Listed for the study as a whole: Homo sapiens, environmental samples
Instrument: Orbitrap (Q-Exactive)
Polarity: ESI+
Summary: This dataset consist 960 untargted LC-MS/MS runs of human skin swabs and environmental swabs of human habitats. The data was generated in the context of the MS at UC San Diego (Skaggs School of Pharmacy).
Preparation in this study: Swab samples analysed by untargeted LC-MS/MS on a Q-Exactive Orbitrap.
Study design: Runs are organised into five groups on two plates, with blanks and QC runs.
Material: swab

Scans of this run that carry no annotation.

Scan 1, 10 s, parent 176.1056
high: 82.0531,134.0713,135.0793,176.1055. mid: 88.0231,94.0530,95.0618,108.0698,161.0843. low: 83.0617,86.0249,107.0504,120.0572,121.0661,121.1021,136.0842,149.0609,149.0975.

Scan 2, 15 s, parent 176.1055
high: 134.0713,135.0792,176.1057. mid: 82.0532,88.0221,94.0539,95.0618,108.0697. low: 83.0614,86.0248,119.0870,120.0569,131.0871,136.0841,149.0244,150.0566,153.0911,161.0840.

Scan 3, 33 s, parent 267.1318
high: 120.0809,267.1312. mid: 182.0810. low: 85.0291,99.0446,110.0715,121.0843,136.0635,136.0772,165.0544,177.0545,194.0141,207.1022,209.0813,223.1076,224.1293,228.0095,249.0911.

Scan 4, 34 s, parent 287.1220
high: 227.0888. mid: 86.0970,228.0922,230.0809. low: 116.0707,173.0120,175.1195,185.1647,191.0229,191.0617,212.0702,257.1103.

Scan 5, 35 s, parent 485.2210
high: 485.2199. mid: 120.0808,140.0681,166.0862. low: 86.0977,102.0929,110.0722,121.0853,129.1039,156.0784,163.0403,167.0918,184.1716,191.0241,203.0540,229.1219,253.1184,320.0840.

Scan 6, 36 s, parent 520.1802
high: 120.0809,166.0862. mid: 163.0389. low: 86.0979,103.0556,121.0844,149.0618,167.0897.

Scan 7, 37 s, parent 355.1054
high: 163.0389. mid: 120.0809,164.0422. low: 135.0443,140.0681,145.0284,166.0861.

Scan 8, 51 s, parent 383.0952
high: 140.0681,383.0937. mid: 120.0825,185.0448,252.0721. low: 86.0975,110.0727,129.1030,136.0778,163.0402,221.0444.

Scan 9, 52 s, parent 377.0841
high: 163.0388,199.0600,215.0524,377.0837. mid: 140.0467,155.0702,185.0206,197.0423,359.0739. low: 84.0454,86.0979,118.0880,123.0455,137.0607,181.0514,186.0261,219.0569,360.0804.

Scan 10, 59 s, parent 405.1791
high: 217.0747,245.0695. mid: 188.0706,199.0641,227.0589,246.0770,263.0802,303.0862. low: 139.0406,151.0389,167.0726,218.0783,227.0923,235.0892,245.0456,341.1690,345.1678,359.1730.

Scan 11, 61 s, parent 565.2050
high: 188.0705. mid: 146.0600,189.0738,205.0970. low: 206.1007.

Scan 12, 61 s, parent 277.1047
high: 277.1042. mid: 163.0388. low: 84.0458,116.0721,120.0823,125.0976,135.0440,143.1087,145.0303,149.0233,158.1196,164.0420,166.0886,199.0640,217.0748,235.0881,259.1181,261.1258.

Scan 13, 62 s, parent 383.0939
high: 383.0934. mid: 140.0682,185.0419,221.0419. low: 110.0727,120.0826,125.0968,127.0400,163.0390,181.0733,183.1009,186.0483,221.0799,223.0391,223.0969,225.0371,225.1116,252.0759.

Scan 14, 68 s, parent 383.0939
high: 140.0682,383.0981. mid: 163.0389,185.0419,220.0735,221.0422,221.0815. low: 84.0821,110.0725,120.0822,135.0448,181.0728,181.0867,225.1106,323.1550.

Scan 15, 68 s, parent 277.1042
high: 163.0388. mid: 85.0402,99.0817,120.0824,135.0442,149.0233,164.0444,166.0886,208.9922,217.0747,219.1133,259.1149. low: 95.0503,97.0298,99.0455,141.0921,189.0222,261.1264.

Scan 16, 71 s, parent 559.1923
high: 188.0706. mid: 146.0599,189.0740,205.0972. low: 144.0828,159.0937,163.0411,188.0466,206.1027.

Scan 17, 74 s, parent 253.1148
high: 193.0835. mid: 194.0869,235.1091,253.1181. low: 95.0506,97.0661,99.0453,109.0660,120.0824,121.0413,149.0982,166.0885,193.0585,195.1003,236.1137.

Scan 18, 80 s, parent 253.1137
high: 193.0835. mid: 194.0869,253.1102. low: 95.0496,99.0454,109.0665,110.0729,136.0757,193.0594,208.0968.

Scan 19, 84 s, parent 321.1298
high: 280.1756,303.1417. mid: 86.0610,87.0455,120.0821,139.0406,185.0444,304.1489. low: 89.0606,95.0505,109.0660,113.0607,123.0818,153.0927,161.0225,175.1213,241.1456,305.1155.

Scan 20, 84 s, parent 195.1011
high: 195.1038. mid: 89.0603,93.0703,95.0497,99.0444,107.0859,109.0663,121.1013,131.0873,135.0442,135.0805,137.0598,138.0662,149.0962,151.0753,153.0909,169.1358,177.0909.

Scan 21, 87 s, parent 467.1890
high: 467.1891. mid: 155.0702. low: 85.0296,97.0300,120.0817,123.0455,139.0406,140.0693,156.0761,163.0406,166.0556,181.0523,225.1129,265.1198,267.1258,287.1296,303.0891,449.1855.

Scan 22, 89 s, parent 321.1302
high: 161.0210,185.0449,303.1411. mid: 85.0295,86.0610,86.0974,87.0452,99.0451,120.0811,163.0404,175.1212,203.0558,262.2030,280.1746,304.1496. low: 223.1350,241.1463,305.1137.

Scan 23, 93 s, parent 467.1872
high: 467.1888. low: 86.0978,110.0728,120.0823,123.0455,137.0611,139.0412,140.0704,155.0720,163.0388,166.0881,265.1203,267.1248,281.1175,287.1283,305.1622,449.1860,450.1881.

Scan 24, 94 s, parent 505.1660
high: 203.0525,505.1676. mid: 137.0597,163.0390,265.1153,325.1043. low: 86.0974,123.0451,139.0408,204.0586.

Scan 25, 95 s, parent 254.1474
high: 194.1151. mid: 195.1184. low: 136.0757,208.0968.

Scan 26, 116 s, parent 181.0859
high: 99.0444,135.0804,163.0752,181.0884. mid: 93.0703,95.0496,95.0860,97.0652,99.0808,107.0858,111.0807,113.9639,121.0650,123.0806,125.0598,137.0960,163.0389,165.0909.

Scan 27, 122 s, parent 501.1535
high: 501.1575. mid: 86.0978,184.0735. low: 84.0458,84.0822,123.0459,123.0815,129.1038,136.0773,137.0614,140.0700,149.0979,163.0414,181.0513,207.1406,215.1426,243.1384,331.1176.

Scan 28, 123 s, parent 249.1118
high: 131.0872,159.0804,187.0754,189.0912. mid: 86.0970,99.0445,109.0652,121.0651,123.0806,129.0701,145.1013,157.0648,161.0961,173.0986,191.0719,191.1068,204.0782,231.1015.

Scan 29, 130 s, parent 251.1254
high: 251.1250. low: 85.0662,93.0704,95.0496,95.0859,99.0444,107.0495,109.0650,123.0806,145.1010,159.0805,173.0959,175.1114,191.1063,193.0874,211.1084,211.1437,233.1207.

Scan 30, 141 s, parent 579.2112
high: 167.0701. mid: 168.0736,173.0596,181.0493,233.0807,387.1433,417.1536,579.2067. low: 123.0441,127.0389,145.0646,205.0856,219.1009,233.1170,235.0962,388.1461,401.1591,418.1577.

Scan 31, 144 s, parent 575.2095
high: 575.2098. low: 85.0295,86.0970,109.0661,123.0455,129.1038,137.0616,163.0413,181.0496,182.0541,219.1046,235.0576,249.1124,287.0552,299.0585,365.0906,425.0859,547.1420.

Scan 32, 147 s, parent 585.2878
high: 585.2878. mid: 181.0494. low: 84.0818,86.0970,97.0296,114.0928,137.0613,149.0620,151.0391,163.0387,167.0700,171.0659,182.0547,184.0728,199.0624,209.0835,325.0956,369.2308.

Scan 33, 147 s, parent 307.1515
high: 307.1509. low: 93.0703,95.0860,99.0444,99.0807,107.0858,109.0651,123.0806,125.0961,139.0500,163.1115,167.0682,181.0493,205.1221,211.0755,249.1101,289.1462,291.2001.

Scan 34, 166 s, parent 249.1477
high: 249.1505. mid: 93.0703,99.0445,107.0858,109.0650,111.0820,123.0806,131.0856,133.1011,135.0805,145.1012,149.0960,159.0803,187.0753,189.0910,189.1272,191.1060,231.1376.

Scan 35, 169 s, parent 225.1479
high: 207.1378,225.1462. mid: 95.0496,99.0445,107.0858,109.0651,109.1015,121.1013,123.0806,125.0962,133.1012,137.0961,149.0961,151.1118,165.1273,167.1066,189.1272,208.1420.

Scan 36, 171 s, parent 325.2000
high: 325.1979. low: 85.0653,93.0703,95.0496,95.0860,99.0444,107.0859,109.0651,109.1014,121.1014,123.0806,125.0962,133.1011,153.0909,163.0388,163.1115,181.0495,295.1266.

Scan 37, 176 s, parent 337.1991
high: 337.1979. low: 93.0704,95.0496,95.0859,99.0444,107.0858,109.0651,111.0807,120.0810,123.0806,125.0961,135.0804,149.0960,153.0909,163.0389,166.0884,173.0831,321.1749.

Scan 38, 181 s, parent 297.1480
high: 99.0808,107.0494,133.0649,211.0752,237.0907,279.1372,297.1469. mid: 81.0704,93.0703,109.0651,111.0807,131.0492,132.0575,133.1012,199.0752,223.0752,238.0946,280.1397.

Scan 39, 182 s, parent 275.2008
high: 93.0704,95.0860,99.0445,107.0858,109.1015,119.0857,121.1028,123.0806,125.0598,125.0963,133.1012,135.0805,135.1169,147.1167,149.0961,232.1806,241.1470. mid: 81.0705.

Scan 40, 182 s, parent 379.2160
high: 379.2176. low: 81.0704,85.0661,93.0703,95.0499,95.0859,97.0652,99.0444,107.0859,109.0664,123.0806,125.0977,135.0805,149.0963,153.0909,209.1171,319.1875,336.2144.

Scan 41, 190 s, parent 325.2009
high: 99.0445,137.0597,163.0751,251.1614,325.2040. mid: 81.0704,93.0703,95.0506,95.0859,107.0858,109.0651,123.0806,125.0963,133.0649,135.0805,163.0387,181.0494,289.1844.

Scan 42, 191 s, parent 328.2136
high: 81.0705,93.0703,95.0497,95.0860,97.0651,99.0445,107.0858,109.0651,109.1015,121.1013,123.0805,125.0961,127.0755,137.0599,153.0908,155.1086,265.1432,328.2145.

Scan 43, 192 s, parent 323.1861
high: 323.1819. mid: 99.0444,181.0493. low: 93.0703,95.0506,95.0859,107.0870,109.0650,111.0807,119.0858,123.0806,125.0977,135.0804,149.0960,153.0909,163.0389,251.1618,305.1789.

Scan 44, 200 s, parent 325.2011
high: 93.0703,95.0496,95.0860,97.0653,99.0445,107.0495,107.0858,109.0651,109.1015,119.0857,123.0806,125.0962,127.1118,133.1012,135.0805,137.0598,209.1533,325.2044.

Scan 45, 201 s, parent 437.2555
high: 437.2509. low: 81.0713,93.0704,95.0497,95.0860,99.0446,107.0859,109.0663,119.0872,123.0821,125.0962,133.1030,139.0755,145.1011,149.0982,377.2363,419.2419,421.2623.

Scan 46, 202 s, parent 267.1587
high: 99.0445,249.1481,267.1571. mid: 81.0705,93.0703,95.0860,107.0859,109.0652,121.1014,123.0806,125.0599,135.0805,145.1014,165.0909,183.1014,191.1067,209.1169,231.1380.

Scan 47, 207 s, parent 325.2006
high: 81.0712,86.0978,91.0547,93.0703,95.0860,99.0445,107.0858,109.1015,111.0820,119.0857,121.1013,123.0806,125.0962,183.1015,267.1584,289.1845,309.1747,325.2036.

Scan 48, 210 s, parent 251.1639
high: 251.1618. mid: 81.0704,85.0653,93.0703,95.0860,99.0445,105.0702,107.0858,109.0651,109.1015,123.0806,125.0977,133.1012,147.1169,151.1118,175.1116,233.1532. low: 247.0851.

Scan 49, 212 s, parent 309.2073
high: 83.0497,85.0289,93.0703,95.0860,99.0445,107.0858,109.0651,121.1014,123.0806,125.0962,149.0960,163.1116,273.1893,291.2003,309.2095. mid: 81.0705,119.0857,153.0909.

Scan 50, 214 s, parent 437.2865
high: 437.2914. low: 81.0704,93.0704,95.0860,99.0445,107.0858,109.0650,119.0856,121.1012,123.0806,125.0961,133.1013,189.1638,191.1789,195.0628,201.1637,203.1793,419.2833.

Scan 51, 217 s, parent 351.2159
high: 351.2198. mid: 93.0703,95.0859,99.0444,101.0600,107.0859,125.0962,183.1014,209.1200,293.1735,333.2050. low: 81.0704,109.0651,119.0857,121.1013,123.0806,149.0959,165.0912.

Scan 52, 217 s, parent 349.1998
high: 349.1985. low: 93.0704,95.0860,99.0444,101.0601,107.0858,109.0651,123.0806,125.0961,135.0804,149.0960,175.0729,183.1015,190.0962,209.1169,233.1150,293.1741,333.2056.

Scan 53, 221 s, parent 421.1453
high: 421.1455. low: 81.0704,93.0703,95.0860,99.0444,105.0702,107.0858,109.0651,109.1014,119.0871,121.1012,123.0438,123.0806,125.0961,151.1137,153.0930,167.0700,229.1429.

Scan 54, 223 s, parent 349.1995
high: 349.1984. low: 93.0704,95.0859,99.0445,107.0858,109.0652,119.0856,121.1013,123.0806,125.0962,133.1012,135.0804,149.0960,183.1017,189.1272,209.1169,251.1251,333.2112.

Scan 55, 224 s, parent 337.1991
high: 337.1979. low: 81.0705,85.0297,93.0703,95.0496,95.0860,99.0445,107.0858,109.0650,121.1027,123.0804,125.0961,133.1028,135.0806,149.0961,151.0754,307.0954,311.0575.

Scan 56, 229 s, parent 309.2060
high: 81.0705,93.0703,95.0860,99.0445,99.0808,107.0858,109.0651,109.1015,119.0858,121.1013,123.0806,125.0963,149.0960,151.1117,167.0703,273.1893,291.2003,309.2100.

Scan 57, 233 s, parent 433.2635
high: 433.2624. mid: 167.0703,209.0806,377.2304. low: 81.0705,93.0703,95.0860,99.0444,107.0858,109.0651,123.0805,125.0963,149.0595,167.1066,177.0545,181.0497,181.0858,209.1163.

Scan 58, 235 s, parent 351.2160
high: 351.2203. mid: 99.0444. low: 81.0705,93.0704,95.0860,107.0858,109.0651,109.1014,111.0809,119.0857,121.1013,123.0806,125.0962,133.1014,135.0806,165.0907,209.1204,333.2105.

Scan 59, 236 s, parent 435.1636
high: 435.1634. low: 95.0506,95.0860,99.0445,107.0858,121.0651,125.0977,149.0597,153.0909,167.0703,177.0547,181.0496,181.0862,208.0728,209.0803,293.1360,377.1559,377.2290.

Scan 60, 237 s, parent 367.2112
high: 99.0445,367.2077. mid: 81.0713,93.0713,95.0496,95.0860,107.0858,109.0652,109.1028,119.0858,121.1014,123.0806,125.0978,133.1013,149.0961,151.1118,275.2001,349.2057.

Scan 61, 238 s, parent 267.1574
high: 267.1566. mid: 81.0705,85.0653,93.0703,95.0859,99.0445,99.0809,107.0858,109.0651,109.1015,121.1013,123.0806,133.1012,135.1168,191.1070,209.1174,231.1381,249.1482.

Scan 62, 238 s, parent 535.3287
high: 535.3281. low: 81.0705,93.0705,95.0858,99.0446,107.0859,121.1013,125.0963,137.0598,149.0963,227.1271,251.1252,309.1661,335.1814,379.2088,419.2441,477.2874,517.3203.

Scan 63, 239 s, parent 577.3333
high: 577.3354. mid: 125.0962. low: 81.0713,97.0653,107.0859,109.0650,111.0806,123.0806,139.0754,141.0910,153.0909,189.1147,227.1274,245.1380,379.2089,437.2545,463.2683,521.3069.

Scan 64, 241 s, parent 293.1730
high: 81.0705,93.0703,95.0860,99.0445,99.0808,105.0702,107.0859,109.0651,109.1015,119.0857,123.0434,123.0806,125.0962,127.1119,133.1012,135.0804,147.1169,149.0961.

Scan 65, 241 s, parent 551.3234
high: 551.3172. mid: 104.1073,107.0859,125.0977,184.0732,335.1827,533.3102. low: 95.0506,95.0860,109.0651,123.0807,137.0598,165.0903,191.1049,249.1502,251.1252,435.2418,493.2754.

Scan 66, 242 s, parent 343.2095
high: 343.2090. mid: 81.0705,95.0859,107.0859,109.1016,125.0962,240.2320,291.1951,313.1068. low: 93.0713,95.0496,97.1016,121.1013,123.0807,133.1029,137.0597,163.0776,245.0694.

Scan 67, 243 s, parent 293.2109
high: 81.0704,93.0704,95.0495,95.0860,99.0444,99.0808,107.0858,109.1014,119.0857,123.0807,127.1118,133.1012,147.1167,149.0960,151.1118,209.1171,275.2049,277.2206.

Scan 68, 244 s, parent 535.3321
high: 535.3295. low: 93.0703,95.0859,107.0858,109.0651,123.0806,125.0962,137.0596,173.0824,184.0734,227.1272,309.1653,335.1829,379.2085,393.2296,419.2441,477.2862,517.3174.

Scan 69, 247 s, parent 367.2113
high: 367.2079. mid: 81.0704,93.0703,95.0506,95.0859,97.0654,99.0444,107.0858,109.0663,109.1015,111.0807,119.0859,123.0806,125.0977,135.0804,149.0962,151.1117,349.1999.

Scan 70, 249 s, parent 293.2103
high: 81.0705,93.0704,95.0496,95.0860,99.0809,107.0859,109.1027,119.0858,121.1014,123.0806,127.1118,133.1012,149.0961,151.1117,275.2050,277.2208. mid: 125.0963,147.1168.

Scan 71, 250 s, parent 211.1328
high: 81.0341,83.0861,95.0496,149.0597,193.1223,211.1360. mid: 81.0705,83.0497,91.0547,93.0703,99.0445,105.0339,111.0807,119.0857,133.1030,147.1168,157.1012,175.1117.

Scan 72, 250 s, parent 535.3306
high: 535.3279. low: 93.0703,95.0861,107.0859,109.0650,125.0962,133.1013,137.0595,184.0732,189.1133,227.1270,309.1685,333.2035,335.1832,393.2265,419.2416,477.2823,517.3182.

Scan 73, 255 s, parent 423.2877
high: 240.2320. mid: 241.2353. low: 95.0850,107.0858,125.0962,163.1118,227.1272,423.2888.

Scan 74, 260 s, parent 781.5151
high: 365.2773. mid: 126.0527,240.2321,262.2140,307.2716,366.2806. low: 79.0556,81.0341,95.0496,184.0735,308.2759,365.2141,365.2338.
